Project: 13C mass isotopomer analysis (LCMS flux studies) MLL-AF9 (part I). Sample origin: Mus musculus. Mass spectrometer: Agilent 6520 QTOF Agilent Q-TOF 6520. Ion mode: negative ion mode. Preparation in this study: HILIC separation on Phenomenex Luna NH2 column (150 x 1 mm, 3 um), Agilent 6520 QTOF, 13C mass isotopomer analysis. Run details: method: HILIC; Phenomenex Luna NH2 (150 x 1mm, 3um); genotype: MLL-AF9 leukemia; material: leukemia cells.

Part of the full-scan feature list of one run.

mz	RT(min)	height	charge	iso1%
272.087	15.89	4.7e3	-	-
330.917	15.89	4.4e3	1	29
336.897	15.89	3.4e3	-	-
489.271	15.89	1.5e3	-	-
560.259	15.89	1.4e3	-	-
199.803	15.91	1.3e3	-	-
617.236	15.92	2.2e3	-	-
984.435	15.92	1.2e3	1	69
324.945	15.94	3.2e3	-	-
288.945	15.94	2.2e3	-	-
421.103	15.94	2.1e3	-	-
456.168	15.94	1.8e3	-	-
431.178	15.94	1.5e3	-	-
246.059	15.94	1.4e3	-	-
292.892	15.94	1.3e3	-	-
291.082	15.96	3.8e3	-	-
246.967	15.96	1.3e3	-	-
168.989	15.97	2.3e3	-	-
559.067	15.97	2.2e3	1	34
354.851	15.99	1.7e3	-	-
326.937	15.99	1.4e3	-	-
338.888	16.01	3.0e3	-	-
276.883	16.01	1.5e3	-	-
336.889	16.02	3.3e3	-	-
316.879	16.02	2.8e3	-	-
96.969	16.04	5.4e3	-	-
392.857	16.04	4.3e3	1	18
235.912	16.04	3.4e3	-	-
175.946	16.04	3.0e3	-	-
315.879	16.04	2.8e3	-	-
435.813	16.04	1.9e3	-	-
195.906	16.04	1.6e3	-	-
295.880	16.04	1.4e3	-	-
412.879	16.04	1.4e3	-	-
288.939	16.04	1.3e3	-	-
340.880	16.04	1.2e3	-	-
394.846	16.06	5.4e3	-	-
678.235	16.06	2.4e3	-	-
390.867	16.07	4.3e3	-	-
178.882	16.07	4.1e3	-	-
274.872	16.07	3.7e3	-	-
454.817	16.07	2.9e3	-	-
78.959	16.07	2.8e3	-	-
432.822	16.07	2.0e3	-	-
776.211	16.07	1.9e3	-	-
452.823	16.07	1.9e3	-	-
238.900	16.07	1.5e3	-	-
116.926	16.07	1.5e3	-	-
416.854	16.07	1.2e3	1	43
357.836	16.07	1.2e3	-	-
436.809	16.09	4.8e3	1	14
372.857	16.09	4.7e3	-	-
313.891	16.09	2.8e3	-	-
514.780	16.09	2.8e3	-	-
135.893	16.09	2.4e3	-	-
352.853	16.09	2.3e3	-	-
354.848	16.09	2.0e3	-	-
298.868	16.09	1.8e3	-	-
714.212	16.09	1.7e3	-	-
132.897	16.09	1.6e3	-	-
332.896	16.09	1.5e3	-	-
138.923	16.09	1.3e3	-	-
478.820	16.09	1.2e3	-	-
278.918	16.09	1.2e3	-	-
176.893	16.11	2.7e3	-	-
512.791	16.11	2.3e3	-	-
297.868	16.11	2.2e3	-	-
272.884	16.11	2.0e3	-	-
494.783	16.11	1.9e3	-	-
408.878	16.11	1.9e3	1	26
476.826	16.11	1.6e3	-	-
496.781	16.11	1.6e3	-	-
237.902	16.11	1.5e3	-	-
450.834	16.11	1.4e3	-	-
572.758	16.11	1.3e3	-	-
278.860	16.12	1.4e3	-	-
391.866	16.16	1.2e3	-	-
991.888	16.21	3.6e3	-	-
825.899	16.21	1.7e3	3	147
503.265	16.21	1.2e3	-	-
991.689	16.22	4.9e3	-	-
991.487	16.22	4.8e3	1	23
991.287	16.22	3.7e3	1	51
275.088	16.22	2.9e3	-	-
992.088	16.22	2.4e3	-	-
235.911	16.22	2.0e3	-	-
991.096	16.22	1.5e3	-	-
826.072	16.24	2.3e3	-	-
243.063	16.24	1.6e3	-	-
271.098	16.24	1.2e3	-	-
300.038	16.27	5.8e3	-	-
243.060	16.27	2.0e3	-	-
360.137	16.27	1.8e3	-	-
318.095	16.27	1.6e3	-	-
346.119	16.27	1.5e3	-	-
458.059	16.29	4.7e3	-	-
197.807	16.29	1.9e3	-	-
679.152	16.29	1.7e3	1	34
185.057	16.29	1.2e3	-	-
317.099	16.31	5.6e3	-	-
346.061	16.31	3.2e3	-	-
283.263	16.31	2.3e3	1	23
113.034	16.31	1.3e3	-	-
285.086	16.32	1.9e3	-	-
132.029	16.36	3.2e3	-	-
136.931	16.36	3.1e3	-	-
325.030	16.36	1.3e3	-	-
291.078	16.37	3.6e3	1	20
168.035	16.37	1.7e3	-	-
272.881	16.37	1.3e3	-	-
331.915	16.37	1.2e3	-	-
291.082	16.39	3.6e3	-	-
255.232	16.39	3.5e3	1	19
365.060	16.39	3.0e3	-	-
272.070	16.39	3.0e3	-	-
155.045	16.39	2.4e3	-	-
168.038	16.39	2.3e3	-	-
460.027	16.39	2.0e3	1	25
725.109	16.39	1.6e3	1	39
313.899	16.39	1.3e3	-	-
440.027	16.41	4.6e3	1	30
366.065	16.41	2.7e3	-	-
314.896	16.41	2.6e3	-	-
246.061	16.41	2.1e3	-	-
195.812	16.41	1.4e3	-	-
420.009	16.42	4.2e3	1	21
262.058	16.42	3.8e3	-	-
482.007	16.42	3.1e3	1	18
384.031	16.42	2.9e3	-	-
366.061	16.42	2.5e3	-	-
781.328	16.42	1.9e3	2	91
132.868	16.44	1.2e3	-	-
319.077	16.46	4.6e3	1	16
112.039	16.46	2.0e3	-	-
285.096	16.46	1.4e3	-	-
214.913	16.46	1.3e3	-	-
244.047	16.46	1.3e3	-	-
259.056	16.46	1.2e3	-	-
309.012	16.46	1.2e3	-	-
234.006	16.47	2.7e3	-	-
160.841	16.47	1.8e3	-	-
190.020	16.47	1.3e3	-	-
286.911	16.49	3.1e3	1	22
405.154	16.49	2.0e3	1	35
308.074	16.49	2.0e3	-	-
332.911	16.51	1.7e3	-	-
685.200	16.52	2.2e3	1	35
260.916	16.52	1.6e3	-	-
442.129	16.52	1.3e3	-	-
450.949	16.56	1.5e3	-	-
635.248	16.56	1.2e3	-	-
425.017	16.57	2.0e3	-	-
353.004	16.57	1.8e3	-	-
371.973	16.59	4.9e3	-	-
154.995	16.59	3.0e3	-	-
445.015	16.59	2.9e3	1	22
369.022	16.59	2.5e3	-	-
351.052	16.59	2.3e3	-	-
404.998	16.59	2.3e3	-	-
406.999	16.59	1.7e3	-	-
466.997	16.59	1.3e3	-	-
225.006	16.59	1.3e3	-	-
195.032	16.61	3.6e3	-	-
350.051	16.61	2.3e3	-	-
170.044	16.61	2.0e3	-	-
663.049	16.61	1.4e3	-	-
67.019	16.61	1.3e3	-	-
168.042	16.61	1.2e3	-	-
85.030	16.62	4.7e3	-	-
87.009	16.62	4.2e3	-	-
113.015	16.62	3.8e3	-	-
425.091	16.62	3.3e3	1	38
410.083	16.62	2.1e3	-	-
470.254	16.62	1.6e3	-	-
82.066	16.64	3.8e3	-	-
160.043	16.64	1.7e3	-	-
404.132	16.64	1.3e3	-	-
605.168	16.64	1.2e3	1	42
230.014	16.66	1.2e3	-	-
424.095	16.66	1.2e3	-	-
324.022	16.69	2.6e3	-	-
422.086	16.72	5.0e3	1	31
119.034	16.72	3.1e3	-	-
621.037	16.74	4.7e3	-	-
131.033	16.74	2.0e3	-	-
513.294	16.74	1.5e3	-	-
452.095	16.76	1.4e3	-	-
275.018	16.76	1.4e3	-	-
290.966	16.76	1.3e3	-	-
237.006	16.77	2.2e3	-	-
171.137	16.79	1.4e3	-	-
194.905	16.81	1.3e3	-	-
173.000	16.82	4.3e3	-	-
970.475	16.82	2.0e3	1	52
402.992	16.84	2.3e3	1	21
601.006	16.84	2.0e3	-	-
402.995	16.86	2.8e3	1	18
271.997	16.87	2.7e3	-	-
285.098	16.87	1.2e3	-	-
255.230	16.91	3.2e3	-	-
